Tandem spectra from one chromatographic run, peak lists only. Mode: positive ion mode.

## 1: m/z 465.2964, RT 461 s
465.297 | 100 / 463.278 | 11 / 427.361 | 8 / 423.292 | 9 / 338.225 | 10 / 299.057 | 8 / 193.120 | 7 / 177.165 | 7 / 147.114 | 8 / 109.101 | 7

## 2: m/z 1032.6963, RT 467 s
1032.697 | 100 / 1030.700 | 7 / 1029.684 | 7 / 758.522 | 18 / 623.412 | 6 / 435.309 | 8 / 359.199 | 7 / 259.172 | 8 / 207.103 | 6 / 158.102 | 6

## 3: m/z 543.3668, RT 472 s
311.293 | 10 / 284.289 | 10 / 263.128 | 10 / 245.119 | 47 / 227.106 | 12 / 217.123 | 67 / 204.073 | 22 / 203.072 | 100 / 199.112 | 15 / 175.077 | 44

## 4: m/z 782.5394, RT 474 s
782.540 | 34 / 636.373 | 15 / 554.331 | 13 / 404.313 | 17 / 390.297 | 20 / 320.256 | 27 / 203.052 | 27 / 202.044 | 15 / 201.036 | 44 / 184.073 | 100

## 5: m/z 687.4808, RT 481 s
687.485 | 29 / 669.469 | 17 / 600.396 | 40 / 599.395 | 100 / 447.274 | 32 / 434.264 | 17 / 375.248 | 30 / 335.219 | 20 / 322.181 | 16 / 319.225 | 23

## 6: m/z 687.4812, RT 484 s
687.480 | 19 / 669.471 | 14 / 599.396 | 24 / 597.386 | 17 / 560.364 | 47 / 559.359 | 100 / 375.250 | 18 / 319.226 | 14 / 317.207 | 12 / 263.125 | 14

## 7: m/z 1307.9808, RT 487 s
881.656 | 1 / 880.653 | 5 / 879.648 | 8 / 492.342 | 1 / 470.331 | 7 / 469.328 | 22 / 453.324 | 5 / 452.321 | 30 / 451.317 | 100

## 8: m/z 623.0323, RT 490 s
623.031 | 100 / 558.017 | 29 / 541.010 | 11 / 540.005 | 97 / 477.990 | 37 / 475.993 | 20 / 455.987 | 17 / 415.970 | 14 / 393.969 | 20 / 331.953 | 12

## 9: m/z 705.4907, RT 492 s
618.405 | 36 / 617.400 | 91 / 463.265 | 74 / 391.244 | 41 / 362.167 | 37 / 351.177 | 57 / 267.118 | 37 / 223.129 | 100 / 211.057 | 67 / 139.038 | 50

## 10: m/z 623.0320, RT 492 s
623.032 | 100 / 558.017 | 33 / 541.008 | 11 / 540.005 | 94 / 477.988 | 36 / 475.994 | 19 / 455.986 | 19 / 415.972 | 13 / 413.976 | 13 / 393.971 | 21

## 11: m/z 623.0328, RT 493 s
623.031 | 100 / 558.016 | 31 / 540.005 | 92 / 477.988 | 35 / 475.992 | 19 / 455.987 | 16 / 415.971 | 12 / 413.978 | 10 / 393.970 | 19 / 331.952 | 10

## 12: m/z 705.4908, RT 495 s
577.372 | 76 / 575.355 | 89 / 557.345 | 47 / 487.265 | 100 / 463.265 | 74 / 435.234 | 46 / 423.236 | 71 / 335.146 | 48 / 263.125 | 51 / 207.099 | 56

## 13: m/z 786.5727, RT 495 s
290.247 | 2 / 281.265 | 3 / 280.263 | 14 / 275.234 | 2 / 263.236 | 2 / 257.225 | 2 / 186.078 | 3 / 185.076 | 10 / 184.073 | 100 / 138.092 | 4

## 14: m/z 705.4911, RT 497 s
578.375 | 10 / 577.370 | 30 / 575.354 | 7 / 559.364 | 10 / 543.365 | 19 / 448.240 | 23 / 447.234 | 100 / 435.237 | 8 / 263.124 | 12 / 207.099 | 11

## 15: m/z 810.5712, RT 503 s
810.574 | 58 / 665.404 | 23 / 664.399 | 70 / 432.343 | 26 / 418.325 | 36 / 348.283 | 35 / 313.123 | 22 / 203.052 | 48 / 201.036 | 100 / 184.073 | 24

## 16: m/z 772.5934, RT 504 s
758.597 | 16 / 592.528 | 10 / 300.288 | 24 / 292.263 | 13 / 282.279 | 10 / 275.237 | 17 / 274.252 | 10 / 257.227 | 14 / 184.074 | 100 / 138.093 | 12

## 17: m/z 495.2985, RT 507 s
495.298 | 100 / 492.548 | 1

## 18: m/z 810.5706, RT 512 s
810.574 | 16 / 792.561 | 7 / 668.419 | 5 / 667.427 | 38 / 666.420 | 100 / 640.402 | 7 / 384.163 | 6 / 355.412 | 10 / 354.409 | 48 / 184.073 | 9

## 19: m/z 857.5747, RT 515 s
857.569 | 9 / 769.492 | 8 / 729.449 | 18 / 711.448 | 10 / 641.362 | 13 / 617.369 | 8 / 577.340 | 8 / 430.374 | 28 / 429.373 | 100 / 417.226 | 9

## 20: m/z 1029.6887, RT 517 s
1029.684 | 69 / 943.608 | 28 / 942.602 | 59 / 941.597 | 100 / 923.585 | 26 / 854.513 | 18 / 853.512 | 40 / 755.468 | 20 / 629.363 | 22 / 335.219 | 23

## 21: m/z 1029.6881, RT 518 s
1029.685 | 78 / 943.603 | 17 / 942.602 | 71 / 941.595 | 100 / 923.585 | 21 / 854.515 | 22 / 853.509 | 44 / 795.499 | 18 / 781.485 | 35 / 755.474 | 19

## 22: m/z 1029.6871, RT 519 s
1029.687 | 100 / 942.600 | 49 / 941.596 | 86 / 795.499 | 25 / 781.491 | 37 / 757.487 | 24 / 755.487 | 20 / 739.473 | 21 / 629.368 | 36 / 335.217 | 24

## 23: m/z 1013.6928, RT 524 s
1013.687 | 100 / 926.611 | 31 / 925.606 | 75 / 781.480 | 28 / 741.481 | 26 / 715.472 | 27 / 701.455 | 46 / 685.470 | 26 / 669.397 | 35 / 629.354 | 28

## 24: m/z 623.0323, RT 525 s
623.032 | 97 / 620.707 | 19 / 558.016 | 31 / 540.006 | 100 / 477.988 | 37 / 475.995 | 24 / 455.986 | 22 / 415.973 | 14 / 413.977 | 14 / 393.969 | 21

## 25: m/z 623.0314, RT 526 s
623.032 | 100 / 620.704 | 20 / 558.016 | 37 / 541.010 | 14 / 540.005 | 95 / 477.990 | 37 / 475.994 | 20 / 455.988 | 16 / 393.971 | 19 / 331.952 | 13

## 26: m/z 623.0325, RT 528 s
623.031 | 98 / 620.706 | 20 / 558.015 | 32 / 540.005 | 100 / 477.990 | 39 / 475.993 | 24 / 455.986 | 20 / 415.975 | 14 / 413.977 | 17 / 393.969 | 19

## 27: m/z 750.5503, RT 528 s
750.549 | 100 / 654.464 | 4 / 653.472 | 4 / 635.473 | 4 / 623.332 | 4 / 619.486 | 4 / 354.410 | 4 / 184.072 | 3 / 146.107 | 4 / 120.968 | 3

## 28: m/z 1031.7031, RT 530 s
1031.703 | 100 / 944.625 | 33 / 943.611 | 45 / 903.578 | 26 / 871.596 | 29 / 755.469 | 26 / 741.460 | 33 / 630.364 | 22 / 629.369 | 46 / 589.330 | 23

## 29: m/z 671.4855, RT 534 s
671.486 | 34 / 584.401 | 31 / 583.397 | 100 / 543.370 | 33 / 542.391 | 50 / 431.275 | 69 / 418.267 | 24 / 359.256 | 21 / 335.217 | 25 / 209.114 | 27

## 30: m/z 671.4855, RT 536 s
671.483 | 3 / 583.398 | 2 / 545.370 | 7 / 544.368 | 33 / 543.364 | 100 / 359.254 | 3 / 337.273 | 3 / 335.144 | 4 / 263.127 | 9 / 207.099 | 11

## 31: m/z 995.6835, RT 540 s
995.672 | 96 / 910.609 | 70 / 909.600 | 86 / 907.594 | 100 / 869.572 | 61 / 851.579 | 78 / 781.490 | 79 / 757.490 | 70 / 445.255 | 85 / 335.215 | 66

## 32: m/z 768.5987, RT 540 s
765.576 | 17 / 751.589 | 33 / 750.589 | 43 / 735.598 | 24 / 734.589 | 39 / 494.346 | 17 / 475.383 | 17 / 474.377 | 100 / 456.369 | 17 / 236.148 | 55

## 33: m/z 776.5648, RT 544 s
776.563 | 100 / 617.419 | 4 / 591.481 | 3 / 522.344 | 3 / 463.257 | 3 / 434.305 | 4 / 433.308 | 10 / 371.107 | 4 / 355.070 | 6 / 184.070 | 5

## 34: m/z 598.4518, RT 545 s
598.447 | 51 / 596.623 | 15 / 595.682 | 32 / 594.679 | 17 / 322.244 | 8 / 321.238 | 12 / 318.210 | 22 / 317.206 | 100 / 303.223 | 7 / 137.130 | 6

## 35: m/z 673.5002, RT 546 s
673.501 | 58 / 502.363 | 40 / 431.276 | 84 / 419.274 | 35 / 418.268 | 100 / 361.196 | 36 / 321.168 | 29 / 307.150 | 45 / 223.129 | 52 / 211.057 | 39

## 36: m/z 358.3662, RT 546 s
356.413 | 17 / 355.410 | 9 / 338.371 | 2 / 286.340 | 3 / 285.333 | 18 / 284.330 | 100 / 283.317 | 14 / 282.314 | 55 / 268.296 | 2 / 118.062 | 2

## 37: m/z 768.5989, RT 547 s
751.594 | 29 / 750.586 | 81 / 735.601 | 28 / 734.598 | 55 / 640.480 | 24 / 512.359 | 31 / 475.382 | 39 / 474.378 | 100 / 456.371 | 26 / 236.151 | 53

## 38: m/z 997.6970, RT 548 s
997.695 | 46 / 910.609 | 57 / 909.607 | 100 / 891.598 | 59 / 822.525 | 48 / 821.516 | 87 / 803.508 | 34 / 709.431 | 38 / 669.394 | 40 / 597.375 | 42

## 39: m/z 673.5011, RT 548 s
673.506 | 13 / 655.492 | 8 / 585.408 | 19 / 544.372 | 35 / 543.365 | 100 / 359.256 | 6 / 337.274 | 8 / 335.148 | 8 / 263.121 | 10 / 207.099 | 12

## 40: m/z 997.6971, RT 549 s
997.691 | 85 / 910.605 | 51 / 909.605 | 100 / 891.593 | 42 / 821.514 | 48 / 782.493 | 48 / 781.484 | 92 / 669.397 | 40 / 645.400 | 37 / 335.219 | 48

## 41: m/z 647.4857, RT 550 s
560.402 | 38 / 559.393 | 100 / 519.363 | 46 / 518.391 | 58 / 463.333 | 28 / 407.277 | 66 / 303.156 | 30 / 211.056 | 33 / 209.114 | 39 / 139.037 | 34

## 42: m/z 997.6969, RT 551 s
997.697 | 57 / 909.606 | 59 / 869.573 | 39 / 851.567 | 40 / 782.490 | 48 / 781.489 | 100 / 757.488 | 45 / 739.480 | 43 / 669.396 | 77 / 629.367 | 68

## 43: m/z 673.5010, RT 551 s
673.501 | 24 / 586.420 | 38 / 585.411 | 100 / 544.410 | 48 / 433.290 | 53 / 391.243 | 16 / 361.271 | 18 / 335.217 | 18 / 335.181 | 16 / 209.115 | 25

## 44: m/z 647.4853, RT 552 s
647.484 | 2 / 521.375 | 6 / 520.370 | 30 / 519.364 | 100 / 335.254 | 2 / 335.145 | 5 / 313.272 | 3 / 263.124 | 16 / 207.099 | 12 / 190.122 | 2

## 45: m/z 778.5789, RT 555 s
778.580 | 100 / 707.643 | 1 / 706.635 | 1 / 689.437 | 1 / 598.522 | 1 / 506.317 | 1 / 434.305 | 1 / 433.304 | 3 / 208.000 | 1 / 184.073 | 2

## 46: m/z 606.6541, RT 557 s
606.655 | 100 / 604.654 | 2 / 352.396 | 3 / 324.336 | 2 / 323.329 | 7 / 298.307 | 2 / 296.330 | 4 / 270.314 | 2 / 267.267 | 6 / 195.100 | 2

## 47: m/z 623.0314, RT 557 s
623.034 | 87 / 620.705 | 36 / 558.017 | 30 / 540.007 | 100 / 477.989 | 39 / 475.993 | 20 / 455.987 | 21 / 413.978 | 14 / 393.969 | 22 / 351.959 | 12

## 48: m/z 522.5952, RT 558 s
522.594 | 100 / 520.582 | 7 / 352.355 | 2 / 328.355 | 4 / 284.330 | 5 / 270.318 | 6 / 268.296 | 4 / 267.263 | 3 / 256.305 | 3 / 239.238 | 3

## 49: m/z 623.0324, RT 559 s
623.032 | 93 / 620.704 | 35 / 558.016 | 30 / 540.006 | 100 / 477.988 | 41 / 475.990 | 18 / 455.985 | 19 / 415.972 | 17 / 393.970 | 17 / 268.299 | 24

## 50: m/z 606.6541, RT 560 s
606.655 | 100 / 604.667 | 3 / 604.615 | 3 / 590.662 | 3 / 323.329 | 7 / 296.333 | 2 / 284.336 | 3 / 270.310 | 2 / 267.269 | 5 / 179.140 | 3

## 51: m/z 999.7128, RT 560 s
999.715 | 60 / 912.620 | 36 / 911.624 | 100 / 893.621 | 28 / 823.529 | 28 / 645.392 | 35 / 557.322 | 24 / 433.254 | 28 / 335.219 | 40 / 317.207 | 23

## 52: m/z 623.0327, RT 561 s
623.032 | 100 / 620.707 | 42 / 558.017 | 33 / 540.007 | 100 / 477.990 | 37 / 475.994 | 25 / 455.986 | 21 / 415.972 | 15 / 393.969 | 26 / 331.953 | 15

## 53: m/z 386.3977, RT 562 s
369.393 | 5 / 368.389 | 22 / 338.377 | 5 / 301.327 | 17 / 300.325 | 86 / 286.334 | 4 / 285.334 | 19 / 284.330 | 100 / 283.317 | 19 / 282.314 | 94

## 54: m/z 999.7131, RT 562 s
999.713 | 100 / 912.625 | 62 / 911.623 | 92 / 783.498 | 41 / 781.487 | 47 / 757.486 | 54 / 717.453 | 37 / 669.396 | 76 / 629.365 | 69 / 557.343 | 39

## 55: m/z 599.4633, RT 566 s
599.463 | 100 / 597.645 | 8 / 597.512 | 8 / 596.682 | 9 / 499.367 | 7 / 318.212 | 24 / 317.208 | 90 / 311.312 | 7 / 282.317 | 7 / 282.283 | 7

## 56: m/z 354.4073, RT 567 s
354.407 | 100 / 352.358 | 2 / 336.360 | 3 / 308.340 | 1 / 298.311 | 5 / 285.302 | 3 / 284.294 | 4 / 270.280 | 1 / 112.112 | 1 / 102.093 | 2

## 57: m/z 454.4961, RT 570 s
452.516 | 4 / 452.437 | 1 / 400.410 | 4 / 338.377 | 2 / 328.358 | 1 / 302.330 | 2 / 301.328 | 23 / 300.324 | 100 / 282.316 | 11 / 142.160 | 1

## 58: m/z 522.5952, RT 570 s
522.594 | 100 / 520.572 | 7 / 506.559 | 2 / 328.353 | 8 / 296.339 | 2 / 271.316 | 2 / 270.318 | 5 / 267.269 | 2 / 240.240 | 2 / 239.238 | 5

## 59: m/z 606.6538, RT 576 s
606.653 | 100 / 604.650 | 5 / 590.655 | 3 / 352.395 | 4 / 338.375 | 2 / 326.374 | 4 / 323.329 | 5 / 296.333 | 5 / 284.334 | 2 / 267.269 | 8

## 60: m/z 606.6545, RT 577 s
606.655 | 100 / 604.645 | 3 / 590.665 | 2 / 353.395 | 2 / 352.393 | 2 / 340.393 | 3 / 323.325 | 4 / 296.330 | 3 / 284.338 | 2 / 267.267 | 5

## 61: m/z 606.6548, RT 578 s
606.655 | 100 / 604.679 | 3 / 604.641 | 3 / 352.390 | 2 / 324.331 | 2 / 323.330 | 4 / 299.351 | 2 / 296.329 | 3 / 284.329 | 2 / 267.272 | 3

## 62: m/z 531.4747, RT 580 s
531.473 | 100 / 529.458 | 22 / 515.410 | 3 / 363.171 | 3 / 361.796 | 4 / 284.332 | 7 / 282.309 | 3 / 268.292 | 6 / 182.155 | 4 / 145.100 | 4

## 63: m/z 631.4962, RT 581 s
587.439 | 17 / 586.439 | 36 / 531.380 | 25 / 530.377 | 57 / 476.321 | 8 / 475.318 | 33 / 474.313 | 100 / 419.252 | 6 / 418.249 | 27 / 362.185 | 8

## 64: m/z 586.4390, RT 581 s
586.444 | 7 / 531.384 | 12 / 530.380 | 30 / 476.316 | 6 / 475.316 | 40 / 474.314 | 100 / 419.256 | 14 / 418.251 | 58 / 362.185 | 18 / 306.122 | 7

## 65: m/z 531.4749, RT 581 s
531.476 | 100 / 529.459 | 81 / 529.342 | 8 / 377.283 | 7 / 357.307 | 7 / 312.361 | 8 / 284.331 | 13 / 282.318 | 10 / 204.106 | 8 / 119.090 | 8

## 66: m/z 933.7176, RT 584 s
933.712 | 78 / 915.701 | 42 / 846.627 | 59 / 845.627 | 100 / 793.593 | 29 / 680.495 | 29 / 653.467 | 24 / 621.474 | 24 / 485.364 | 24 / 335.217 | 46

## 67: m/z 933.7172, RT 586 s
933.704 | 63 / 917.715 | 18 / 916.701 | 25 / 915.704 | 33 / 846.634 | 59 / 845.628 | 100 / 680.503 | 19 / 653.475 | 22 / 485.357 | 22 / 335.221 | 22

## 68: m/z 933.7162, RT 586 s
933.716 | 49 / 916.722 | 22 / 915.705 | 46 / 847.629 | 18 / 846.634 | 45 / 845.628 | 100 / 635.471 | 16 / 485.359 | 26 / 335.217 | 21 / 317.206 | 16

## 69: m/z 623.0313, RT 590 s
623.031 | 84 / 620.703 | 78 / 558.019 | 27 / 540.005 | 100 / 477.986 | 40 / 475.990 | 19 / 455.982 | 22 / 415.972 | 21 / 393.967 | 28 / 331.955 | 20

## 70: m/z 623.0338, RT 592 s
623.032 | 100 / 620.703 | 83 / 558.015 | 32 / 540.009 | 88 / 477.990 | 36 / 475.993 | 22 / 455.989 | 19 / 393.971 | 21 / 331.946 | 14 / 300.325 | 29

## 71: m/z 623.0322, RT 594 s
623.032 | 100 / 620.707 | 93 / 558.016 | 36 / 540.004 | 86 / 477.990 | 42 / 475.995 | 25 / 455.986 | 17 / 393.967 | 18 / 351.957 | 15 / 300.325 | 25

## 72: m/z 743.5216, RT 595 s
743.514 | 26 / 657.452 | 23 / 656.431 | 25 / 655.435 | 82 / 434.311 | 35 / 433.308 | 100 / 432.293 | 23 / 431.293 | 57 / 335.223 | 47 / 247.125 | 23

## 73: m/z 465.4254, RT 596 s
465.427 | 100 / 462.443 | 3 / 356.389 | 6 / 340.396 | 3 / 338.376 | 7 / 267.266 | 3 / 242.287 | 3 / 215.239 | 2 / 180.173 | 2 / 97.105 | 2

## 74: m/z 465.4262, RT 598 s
465.427 | 100 / 463.323 | 1 / 356.386 | 3 / 341.388 | 1 / 340.389 | 2 / 338.377 | 7 / 257.304 | 1 / 225.040 | 1 / 177.127 | 1 / 114.130 | 2

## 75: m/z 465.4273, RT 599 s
465.427 | 100 / 356.387 | 7 / 354.360 | 2 / 340.392 | 3 / 338.375 | 4 / 298.270 | 1 / 225.050 | 1 / 183.175 | 2 / 124.087 | 1 / 116.105 | 1

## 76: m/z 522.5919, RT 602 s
522.595 | 100 / 520.580 | 8 / 328.358 | 4 / 296.329 | 3 / 284.330 | 3 / 282.316 | 2 / 270.317 | 5 / 268.298 | 4 / 267.271 | 4 / 239.238 | 2

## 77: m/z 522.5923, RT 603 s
522.594 | 100 / 520.578 | 11 / 356.398 | 2 / 328.360 | 6 / 296.326 | 3 / 284.327 | 5 / 270.311 | 6 / 270.283 | 2 / 268.297 | 4 / 239.235 | 3

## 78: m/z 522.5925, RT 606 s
522.593 | 100 / 520.571 | 9 / 506.556 | 2 / 356.388 | 2 / 328.351 | 6 / 296.324 | 3 / 270.314 | 5 / 270.272 | 3 / 268.294 | 3 / 267.282 | 2

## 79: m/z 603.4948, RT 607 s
603.492 | 100 / 601.537 | 5 / 600.568 | 4 / 352.385 | 4 / 324.347 | 4 / 323.327 | 14 / 267.265 | 4 / 207.102 | 18 / 155.183 | 4 / 95.082 | 4

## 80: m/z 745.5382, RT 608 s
745.536 | 7 / 727.523 | 6 / 658.454 | 18 / 657.450 | 45 / 492.323 | 6 / 435.319 | 6 / 434.310 | 32 / 433.306 | 100 / 335.219 | 13 / 247.128 | 7

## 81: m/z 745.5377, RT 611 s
745.535 | 9 / 658.453 | 9 / 657.446 | 16 / 617.446 | 11 / 616.445 | 25 / 505.327 | 16 / 492.319 | 18 / 434.308 | 31 / 433.306 | 100 / 335.220 | 13

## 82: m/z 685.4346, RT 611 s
685.434 | 100

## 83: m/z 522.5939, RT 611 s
522.593 | 100 / 520.576 | 6 / 356.388 | 2 / 352.354 | 2 / 328.350 | 6 / 296.327 | 5 / 270.315 | 8 / 268.295 | 3 / 267.267 | 3 / 239.239 | 4

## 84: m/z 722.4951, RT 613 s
685.434 | 100 / 664.455 | 7 / 663.453 | 14 / 608.394 | 12 / 607.389 | 29 / 552.331 | 14 / 551.327 | 39 / 496.269 | 12 / 495.263 | 37 / 439.200 | 7

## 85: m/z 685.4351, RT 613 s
685.435 | 100

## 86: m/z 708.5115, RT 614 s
664.456 | 19 / 663.450 | 48 / 608.395 | 37 / 607.391 | 85 / 553.332 | 8 / 552.332 | 46 / 551.327 | 100 / 496.265 | 33 / 495.265 | 93 / 439.201 | 21

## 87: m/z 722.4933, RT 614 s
685.435 | 100 / 664.457 | 8 / 663.455 | 18 / 608.396 | 14 / 607.391 | 40 / 552.332 | 19 / 551.328 | 53 / 496.267 | 16 / 495.264 | 49 / 439.203 | 13

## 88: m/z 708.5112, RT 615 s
664.456 | 21 / 663.452 | 47 / 608.393 | 33 / 607.389 | 86 / 553.338 | 7 / 552.332 | 39 / 551.328 | 100 / 496.269 | 30 / 495.264 | 98 / 439.202 | 18

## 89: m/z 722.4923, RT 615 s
685.436 | 100 / 664.457 | 7 / 663.455 | 15 / 608.391 | 12 / 607.391 | 35 / 552.333 | 15 / 551.327 | 52 / 496.269 | 13 / 495.265 | 43 / 439.203 | 7

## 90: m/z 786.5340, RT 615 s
663.451 | 9 / 607.389 | 16 / 552.332 | 7 / 551.330 | 25 / 495.267 | 12 / 439.204 | 5 / 125.083 | 11 / 124.087 | 100 / 123.093 | 14 / 122.097 | 5

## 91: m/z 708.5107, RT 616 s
664.456 | 19 / 663.453 | 43 / 609.397 | 7 / 608.393 | 29 / 607.390 | 74 / 552.330 | 35 / 551.327 | 96 / 496.268 | 30 / 495.265 | 100 / 439.202 | 19

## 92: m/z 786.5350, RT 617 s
664.459 | 2 / 663.416 | 2 / 607.387 | 10 / 551.327 | 10 / 495.263 | 4 / 439.197 | 2 / 125.085 | 15 / 124.087 | 100 / 123.090 | 10 / 122.096 | 3

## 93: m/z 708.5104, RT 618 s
664.456 | 17 / 663.454 | 34 / 608.394 | 27 / 607.390 | 77 / 553.336 | 8 / 552.333 | 34 / 551.328 | 98 / 496.267 | 31 / 495.265 | 100 / 439.202 | 22

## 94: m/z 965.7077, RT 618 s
965.711 | 29 / 878.613 | 29 / 877.615 | 43 / 838.588 | 41 / 837.587 | 83 / 819.573 | 40 / 750.504 | 45 / 749.496 | 100 / 613.405 | 30 / 525.350 | 28

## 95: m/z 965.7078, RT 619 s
878.619 | 25 / 877.617 | 41 / 838.587 | 50 / 837.585 | 74 / 819.578 | 29 / 750.501 | 55 / 749.496 | 100 / 725.495 | 33 / 685.478 | 31 / 335.215 | 28

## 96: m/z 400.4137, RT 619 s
352.680 | 5 / 345.353 | 6 / 344.350 | 47 / 300.323 | 10 / 296.333 | 10 / 285.338 | 16 / 284.330 | 22 / 283.322 | 22 / 282.313 | 100 / 255.285 | 5

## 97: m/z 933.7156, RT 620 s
933.714 | 18 / 807.603 | 20 / 806.603 | 52 / 805.593 | 100 / 804.591 | 9 / 599.501 | 9 / 597.378 | 6 / 527.359 | 8 / 525.354 | 21 / 207.101 | 12

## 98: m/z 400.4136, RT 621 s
345.352 | 12 / 344.353 | 33 / 344.307 | 5 / 310.348 | 7 / 300.326 | 9 / 285.335 | 5 / 284.327 | 25 / 283.321 | 19 / 282.314 | 100 / 244.269 | 5

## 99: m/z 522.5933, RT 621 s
522.592 | 100 / 520.583 | 8 / 371.368 | 3 / 370.365 | 7 / 352.357 | 9 / 328.354 | 7 / 300.321 | 3 / 270.313 | 10 / 268.297 | 3 / 239.237 | 3

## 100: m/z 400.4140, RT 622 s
398.419 | 9 / 368.398 | 5 / 345.357 | 15 / 344.354 | 33 / 300.325 | 11 / 285.330 | 6 / 284.329 | 18 / 283.318 | 33 / 282.313 | 100 / 170.190 | 5

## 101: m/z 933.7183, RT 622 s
933.721 | 17 / 807.596 | 18 / 806.597 | 40 / 805.599 | 100 / 804.598 | 7 / 653.466 | 7 / 597.365 | 7 / 526.360 | 6 / 525.357 | 14 / 207.098 | 18

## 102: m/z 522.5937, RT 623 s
522.593 | 100 / 520.585 | 7 / 370.363 | 4 / 352.357 | 6 / 328.354 | 2 / 284.332 | 4 / 270.315 | 6 / 268.299 | 4 / 267.268 | 5 / 239.239 | 3

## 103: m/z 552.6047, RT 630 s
552.604 | 100 / 550.622 | 98 / 357.394 | 8 / 356.387 | 22 / 338.380 | 8 / 300.322 | 7 / 297.333 | 8 / 296.329 | 36 / 284.332 | 11 / 267.266 | 31

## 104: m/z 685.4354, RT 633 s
685.431 | 100 / 683.454 | 6 / 617.506 | 11 / 616.499 | 35 / 615.495 | 71 / 359.251 | 10 / 337.272 | 8 / 335.253 | 5 / 313.263 | 4 / 230.107 | 3

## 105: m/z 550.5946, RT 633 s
550.599 | 100 / 548.610 | 12 / 534.594 | 6 / 356.387 | 16 / 338.379 | 5 / 296.332 | 22 / 284.324 | 8 / 268.270 | 7 / 267.269 | 25 / 211.203 | 5

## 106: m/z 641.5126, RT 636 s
641.507 | 100 / 433.207 | 6 / 370.356 | 5 / 359.250 | 9 / 309.279 | 7 / 305.242 | 7 / 292.168 | 7 / 282.270 | 5 / 193.012 | 8 / 135.111 | 9

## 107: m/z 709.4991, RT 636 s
663.456 | 8 / 643.533 | 11 / 642.519 | 34 / 642.445 | 4 / 641.511 | 100 / 607.402 | 12 / 551.327 | 8 / 496.276 | 5 / 495.271 | 17 / 111.094 | 4

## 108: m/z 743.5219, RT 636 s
743.521 | 29 / 617.420 | 12 / 505.326 | 10 / 492.324 | 9 / 434.308 | 35 / 433.310 | 100 / 389.236 | 7 / 334.200 | 13 / 333.203 | 49 / 133.101 | 6

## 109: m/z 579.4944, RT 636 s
579.495 | 100 / 577.652 | 5 / 576.637 | 6 / 352.384 | 5 / 324.360 | 7 / 296.335 | 4 / 282.310 | 4 / 282.281 | 5 / 270.306 | 5 / 267.269 | 4

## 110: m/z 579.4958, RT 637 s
579.494 | 100 / 577.642 | 5 / 576.646 | 9 / 326.384 | 4 / 326.343 | 3 / 324.364 | 3 / 323.335 | 5 / 296.328 | 6 / 295.299 | 6 / 267.266 | 8

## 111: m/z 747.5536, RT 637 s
747.553 | 22 / 619.425 | 9 / 618.419 | 27 / 617.415 | 72 / 600.414 | 5 / 435.316 | 11 / 434.308 | 32 / 433.308 | 100 / 333.205 | 5 / 207.101 | 16

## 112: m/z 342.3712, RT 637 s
340.393 | 31 / 310.329 | 7 / 283.318 | 4 / 273.299 | 21 / 272.296 | 100 / 254.289 | 10 / 244.265 | 5 / 206.016 | 5 / 188.207 | 6 / 185.026 | 5

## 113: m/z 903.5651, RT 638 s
903.557 | 95 / 886.562 | 29 / 607.285 | 36 / 606.281 | 82 / 575.267 | 23 / 548.282 | 31 / 521.247 | 24 / 520.244 | 100 / 519.238 | 25 / 460.218 | 21

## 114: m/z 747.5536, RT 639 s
747.555 | 16 / 618.412 | 33 / 617.417 | 56 / 617.348 | 7 / 435.312 | 6 / 434.306 | 25 / 433.307 | 100 / 282.305 | 7 / 207.099 | 16 / 157.186 | 6

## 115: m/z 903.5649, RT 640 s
903.558 | 100 / 886.575 | 24 / 607.291 | 40 / 606.285 | 92 / 521.249 | 24 / 520.246 | 91 / 519.238 | 53 / 505.224 | 22 / 492.245 | 43 / 460.228 | 35

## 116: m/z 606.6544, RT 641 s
606.653 | 100 / 604.653 | 4 / 590.646 | 2 / 370.360 | 3 / 352.394 | 4 / 340.365 | 2 / 323.328 | 7 / 296.333 | 4 / 284.322 | 4 / 267.262 | 7

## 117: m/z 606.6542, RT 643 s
606.656 | 100 / 604.667 | 4 / 354.361 | 2 / 352.390 | 5 / 323.324 | 6 / 310.347 | 2 / 296.320 | 2 / 284.331 | 3 / 270.314 | 2 / 267.269 | 4

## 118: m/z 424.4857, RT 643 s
424.485 | 100 / 338.383 | 6 / 301.325 | 3 / 300.326 | 11 / 284.329 | 5 / 282.317 | 3 / 272.295 | 8 / 256.293 | 6 / 254.285 | 11 / 172.201 | 3

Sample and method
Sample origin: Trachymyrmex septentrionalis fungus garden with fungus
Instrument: maXis
Strain: JKS1884
Extract: dichloromethane-methanol 2:1
Method: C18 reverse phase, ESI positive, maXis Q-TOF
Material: fungus garden
Project: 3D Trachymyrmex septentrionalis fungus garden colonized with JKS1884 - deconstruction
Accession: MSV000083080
